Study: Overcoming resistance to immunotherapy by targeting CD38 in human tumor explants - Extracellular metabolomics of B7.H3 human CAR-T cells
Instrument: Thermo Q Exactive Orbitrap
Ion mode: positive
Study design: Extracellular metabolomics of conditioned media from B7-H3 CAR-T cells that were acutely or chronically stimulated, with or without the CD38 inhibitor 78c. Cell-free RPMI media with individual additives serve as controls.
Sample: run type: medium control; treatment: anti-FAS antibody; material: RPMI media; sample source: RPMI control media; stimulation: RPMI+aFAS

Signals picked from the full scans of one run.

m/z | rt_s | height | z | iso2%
127.087 | 263 | 9.0e5 | - | -
168.113 | 263 | 9.0e5 | - | -
148.087 | 263 | 8.5e5 | - | -
177.114 | 263 | 8.5e5 | - | -
150.103 | 263 | 8.4e5 | - | -
141.077 | 263 | 8.3e5 | - | -
164.082 | 263 | 7.9e5 | - | -
197.104 | 263 | 7.8e5 | - | -
176.093 | 263 | 7.8e5 | - | -
211.119 | 263 | 7.7e5 | - | -
191.093 | 263 | 7.6e5 | - | -
117.066 | 263 | 7.5e5 | - | -
188.093 | 263 | 7.5e5 | - | -
184.108 | 263 | 7.5e5 | - | -
165.077 | 263 | 7.4e5 | - | -
126.103 | 263 | 7.3e5 | - | -
205.109 | 263 | 7.3e5 | - | -
145.097 | 263 | 7.0e5 | - | -
165.114 | 263 | 6.9e5 | - | -
138.103 | 263 | 6.9e5 | - | -
178.098 | 263 | 6.8e5 | - | -
204.124 | 263 | 6.1e5 | - | -
259.130 | 263 | 6.0e5 | - | -
218.104 | 263 | 6.0e5 | - | -
245.113 | 263 | 5.8e5 | - | -
246.134 | 263 | 5.2e5 | - | -
177.102 | 263 | 5.0e5 | - | -
183.088 | 263 | 4.7e5 | - | -
195.124 | 263 | 4.7e5 | - | -
159.092 | 263 | 4.6e5 | - | -
216.124 | 263 | 4.3e5 | - | -
247.130 | 263 | 4.1e5 | - | -
221.116 | 263 | 4.1e5 | - | -
142.061 | 263 | 4.1e5 | - | -
241.119 | 263 | 3.8e5 | - | -
313.176 | 263 | 3.7e5 | - | -
173.082 | 263 | 3.6e5 | - | -
413.054 | 263 | 3.3e5 | - | -
328.080 | 263 | 3.3e5 | - | -
156.113 | 263 | 3.2e5 | - | -
